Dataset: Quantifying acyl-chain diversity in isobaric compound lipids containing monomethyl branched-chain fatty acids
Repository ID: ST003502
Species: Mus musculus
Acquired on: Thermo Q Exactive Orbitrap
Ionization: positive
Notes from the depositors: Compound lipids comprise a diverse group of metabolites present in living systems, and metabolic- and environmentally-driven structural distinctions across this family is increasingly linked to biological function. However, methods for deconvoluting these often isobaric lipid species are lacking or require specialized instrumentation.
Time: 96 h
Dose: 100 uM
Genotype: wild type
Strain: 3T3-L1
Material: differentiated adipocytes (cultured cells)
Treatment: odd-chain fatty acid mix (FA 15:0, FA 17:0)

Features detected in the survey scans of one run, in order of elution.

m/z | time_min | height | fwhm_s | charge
615.4951 | 20.87 | 2.8e6 | 7 | 1
631.4692 | 20.87 | 5.2e5 | 7 | 1
638.5700 | 20.87 | 4.4e5 | 6 | 1
554.5497 | 20.87 | 3.8e5 | 5 | -
686.5358 | 20.89 | 3.9e5 | 5 | -
822.6592 | 20.90 | 2.2e6 | 6 | 1
792.5505 | 20.90 | 1.6e6 | 8 | -
734.6050 | 20.92 | 3.6e6 | 6 | 1
781.6206 | 20.92 | 1.1e6 | 7 | 1
762.5414 | 20.92 | 1.1e6 | 6 | 1
798.6358 | 20.92 | 8.3e5 | 9 | 1
836.6134 | 20.92 | 8.3e5 | 8 | 1
844.6396 | 20.92 | 6.7e5 | 6 | 1
367.2836 | 20.92 | 3.8e5 | 7 | 1
580.6023 | 20.92 | 3.7e5 | 5 | 1
586.5036 | 20.93 | 1.4e6 | 6 | 1
682.5967 | 20.93 | 4.3e5 | 8 | 1
659.4638 | 20.93 | 4.2e5 | 5 | 1
776.6153 | 20.95 | 3.2e6 | 10 | 1
666.5663 | 20.95 | 2.4e6 | 7 | 1
643.4900 | 20.95 | 1.8e6 | 6 | 1
617.4747 | 20.95 | 1.6e6 | 6 | 1
694.5972 | 20.95 | 6.9e5 | 8 | 1
654.5660 | 20.95 | 6.2e5 | 8 | 1
708.6128 | 20.95 | 4.3e5 | 8 | 1
633.4483 | 20.95 | 3.8e5 | 6 | -
760.6189 | 20.96 | 3.0e6 | 9 | 1
551.5504 | 20.96 | 1.7e6 | 7 | 1
652.6708 | 20.96 | 1.0e6 | 8 | 1
722.6281 | 20.96 | 4.0e5 | 7 | 1
696.6119 | 20.96 | 3.6e5 | 7 | 1
638.6549 | 20.97 | 1.0e6 | 9 | -
720.5531 | 20.99 | 1.4e6 | 7 | 1
752.6391 | 20.99 | 7.0e5 | 10 | 1
790.5303 | 20.99 | 5.0e5 | 10 | -
548.5396 | 21.00 | 3.1e6 | 6 | 1
724.6080 | 21.00 | 2.1e6 | 11 | 1
566.5501 | 21.00 | 2.1e6 | 6 | 1
636.5555 | 21.00 | 6.8e5 | 8 | 1
847.6888 | 21.00 | 6.6e5 | 7 | 1
588.5320 | 21.00 | 6.4e5 | 6 | 1
778.5734 | 21.00 | 5.6e5 | 8 | -
822.6361 | 21.00 | 4.4e5 | 5 | 1
605.5498 | 21.02 | 1.7e6 | 6 | 1
784.5844 | 21.02 | 1.3e6 | 7 | 1
750.6232 | 21.02 | 1.1e6 | 10 | 1
1492.1312 | 21.02 | 1.0e6 | 5 | 1
826.6308 | 21.02 | 9.3e5 | 6 | 1
1514.1126 | 21.02 | 5.7e5 | 6 | 1
465.3574 | 21.02 | 3.9e5 | 10 | 1
778.6548 | 21.02 | 3.6e5 | 10 | 1
807.6344 | 21.03 | 2.0e6 | 8 | 1
796.6201 | 21.03 | 1.6e6 | 6 | 1
1442.4025 | 21.03 | 5.0e5 | 5 | 1
700.5493 | 21.03 | 4.5e5 | 5 | 1
780.5895 | 21.05 | 1.9e6 | 7 | -
690.5420 | 21.05 | 6.1e5 | 6 | 1
612.5918 | 21.06 | 3.8e6 | 6 | 1
450.3571 | 21.06 | 3.6e6 | 160 | 1
756.6337 | 21.06 | 1.2e6 | 6 | 1
776.5579 | 21.06 | 6.2e5 | 8 | 1
739.6271 | 21.06 | 4.2e5 | 8 | -
778.6171 | 21.08 | 1.8e6 | 7 | 1
664.5508 | 21.08 | 7.1e5 | 9 | -
738.5406 | 21.09 | 1.2e6 | 7 | 1
830.6479 | 21.11 | 1.2e6 | 8 | 1
808.6661 | 21.11 | 6.1e5 | 8 | 1
776.6155 | 21.12 | 3.0e6 | 7 | 1
429.2396 | 21.12 | 1.2e6 | 61 | 1
435.3213 | 21.12 | 7.7e5 | 63 | -
828.6470 | 21.12 | 7.6e5 | 14 | 1
660.5549 | 21.12 | 5.4e5 | 7 | 1
840.6468 | 21.13 | 1.2e6 | 7 | 1
574.5556 | 21.13 | 5.5e5 | 6 | 1
798.5975 | 21.13 | 5.4e5 | 8 | -
592.5659 | 21.13 | 5.3e5 | 5 | 1
821.6502 | 21.15 | 2.5e6 | 7 | 1
824.6137 | 21.15 | 1.7e6 | 8 | 1
798.6364 | 21.15 | 7.3e5 | 10 | -
422.3259 | 21.15 | 4.9e5 | 162 | -
385.2735 | 21.15 | 3.7e5 | 6 | 1
761.6534 | 21.15 | 3.5e5 | 8 | 1
746.6040 | 21.16 | 5.0e5 | 7 | 1
832.2400 | 21.18 | 2.0e6 | 6 | 1
718.5693 | 21.18 | 9.3e5 | 16 | 1
605.5838 | 21.18 | 8.5e5 | 5 | 1
577.4798 | 21.19 | 2.9e6 | 7 | 1
772.6208 | 21.19 | 1.6e6 | 10 | 1
537.4874 | 21.19 | 1.5e6 | 7 | 1
299.2576 | 21.19 | 1.3e6 | 6 | 1
782.6493 | 21.19 | 7.9e5 | 8 | 1
563.5029 | 21.21 | 2.8e6 | 6 | 1
629.5110 | 21.21 | 2.0e6 | 6 | 1
648.5558 | 21.21 | 1.6e6 | 6 | 1
313.2731 | 21.21 | 1.2e6 | 6 | 1
572.5243 | 21.21 | 1.1e6 | 6 | 1
339.2888 | 21.21 | 1.1e6 | 6 | 1
325.2732 | 21.21 | 1.1e6 | 7 | 1
653.5132 | 21.21 | 9.3e5 | 5 | 1
589.5186 | 21.21 | 7.2e5 | 7 | 1
619.4692 | 21.21 | 7.1e5 | 7 | 1
624.5557 | 21.22 | 2.6e6 | 7 | 1
708.6130 | 21.22 | 2.2e6 | 8 | 1
780.5897 | 21.22 | 1.9e6 | 7 | 1
694.5974 | 21.22 | 1.8e6 | 9 | 1
722.6286 | 21.22 | 1.6e6 | 8 | 1
381.2992 | 21.22 | 1.3e6 | 6 | 1
736.6440 | 21.22 | 1.2e6 | 9 | 1
673.4797 | 21.22 | 1.1e6 | 9 | 1
581.5134 | 21.22 | 5.7e5 | 7 | 1
802.5744 | 21.22 | 4.3e5 | 7 | 1
784.5840 | 21.22 | 4.3e5 | 6 | 1
547.4714 | 21.22 | 4.1e5 | 6 | -
327.2887 | 21.24 | 6.5e5 | 7 | 1
311.2575 | 21.25 | 4.8e5 | 7 | 1
773.6527 | 21.26 | 2.6e6 | 8 | 1
776.5559 | 21.26 | 1.8e6 | 7 | 1
712.6079 | 21.26 | 1.7e6 | 10 | 1
825.6844 | 21.26 | 5.6e5 | 9 | 1
798.5391 | 21.26 | 4.3e5 | 6 | 1
676.5503 | 21.26 | 3.6e5 | 6 | 1
748.6202 | 21.28 | 1.4e6 | 7 | 1
467.3726 | 21.28 | 6.6e5 | 11 | 1
795.6357 | 21.28 | 6.3e5 | 7 | 1
743.5786 | 21.29 | 2.3e6 | 10 | -
605.4745 | 21.31 | 7.1e5 | 6 | 1
774.5977 | 21.31 | 4.8e5 | 4 | -
794.6850 | 21.31 | 4.7e5 | 12 | 1
808.7010 | 21.31 | 4.5e5 | 11 | -
792.6702 | 21.31 | 4.1e5 | 12 | 1
649.5164 | 21.31 | 3.6e5 | 9 | -
732.5513 | 21.31 | 3.5e5 | 4 | -
764.6390 | 21.32 | 2.1e6 | 11 | 1
682.5957 | 21.32 | 1.7e6 | 13 | 1
668.5816 | 21.32 | 1.6e6 | 8 | 1
710.6274 | 21.32 | 1.0e6 | 12 | 1
696.6124 | 21.32 | 1.0e6 | 13 | 1
774.6339 | 21.32 | 9.8e5 | 10 | 1
647.4642 | 21.32 | 8.2e5 | 8 | 1
549.4873 | 21.32 | 6.0e5 | 9 | 1
778.6548 | 21.32 | 5.6e5 | 8 | 1
734.5685 | 21.32 | 4.4e5 | 5 | 1
798.5999 | 21.34 | 1.7e6 | 6 | 1
818.6481 | 21.34 | 1.3e6 | 9 | 1
766.6547 | 21.34 | 1.2e6 | 11 | 1
744.5824 | 21.34 | 1.1e6 | 12 | 1
796.6656 | 21.34 | 9.3e5 | 6 | 1
353.2679 | 21.34 | 9.2e5 | 6 | 1
679.5684 | 21.34 | 7.4e5 | 14 | -
770.5985 | 21.34 | 6.7e5 | 11 | -
355.2835 | 21.34 | 6.7e5 | 7 | 1
565.6034 | 21.34 | 3.9e5 | 7 | 1
282.2784 | 21.35 | 2.1e6 | 7 | 1
760.5844 | 21.35 | 1.4e6 | 9 | 1
465.3571 | 21.35 | 8.7e5 | 10 | 1
972.7338 | 21.35 | 7.6e5 | 6 | 1
281.2945 | 21.35 | 7.6e5 | 7 | 1
994.7155 | 21.35 | 7.5e5 | 6 | 1
603.5223 | 21.35 | 7.5e5 | 7 | 1
309.3258 | 21.35 | 5.3e5 | 7 | 1
780.6688 | 21.35 | 4.9e5 | 12 | -
820.5815 | 21.35 | 4.4e5 | 6 | 1
662.5713 | 21.35 | 4.3e5 | 8 | 1
1130.1251 | 21.35 | 4.2e5 | 5 | 1
1265.8466 | 21.35 | 3.7e5 | 8 | 1
624.6400 | 21.37 | 3.7e6 | 7 | 1
310.3097 | 21.37 | 1.9e6 | 7 | 1
1152.1074 | 21.37 | 1.6e6 | 7 | 1
609.6035 | 21.37 | 1.2e6 | 7 | -
768.5892 | 21.38 | 1.9e6 | 6 | -
769.5935 | 21.38 | 1.5e6 | 12 | -
678.5657 | 21.38 | 1.5e6 | 12 | -
824.6518 | 21.38 | 6.8e5 | 6 | 1
623.6190 | 21.38 | 5.6e5 | 7 | -
790.5707 | 21.38 | 3.7e5 | 8 | 1
821.6497 | 21.39 | 1.7e6 | 7 | 1
636.5552 | 21.39 | 3.7e5 | 8 | -
752.5558 | 21.41 | 1.4e6 | 8 | 1
704.5572 | 21.41 | 7.3e5 | 5 | 1
804.5469 | 21.41 | 4.3e5 | 19 | 1
774.5380 | 21.41 | 4.1e5 | 6 | 1
792.6328 | 21.42 | 1.0e6 | 7 | 1
770.6491 | 21.42 | 6.6e5 | 7 | 1
614.5865 | 21.42 | 5.4e5 | 7 | 1
632.5971 | 21.42 | 5.2e5 | 7 | 1
480.5131 | 21.45 | 1.3e6 | 5 | 1
946.7183 | 21.45 | 5.0e5 | 7 | 1
780.5892 | 21.45 | 4.4e5 | 8 | 1
968.7003 | 21.45 | 4.1e5 | 6 | 1
816.6468 | 21.47 | 2.9e6 | 13 | 1
790.6305 | 21.47 | 2.1e6 | 6 | 1
756.5866 | 21.47 | 1.2e6 | 21 | -
826.6674 | 21.47 | 5.8e5 | 6 | 1
838.6282 | 21.47 | 4.9e5 | 14 | 1
812.6142 | 21.47 | 3.8e5 | 9 | 1
842.6623 | 21.48 | 1.1e6 | 8 | 1
851.6379 | 21.48 | 5.8e5 | 5 | 1
903.6532 | 21.50 | 4.4e5 | 7 | 1
1591.4392 | 21.50 | 3.7e5 | 6 | 1
906.2585 | 21.52 | 8.2e5 | 5 | 1
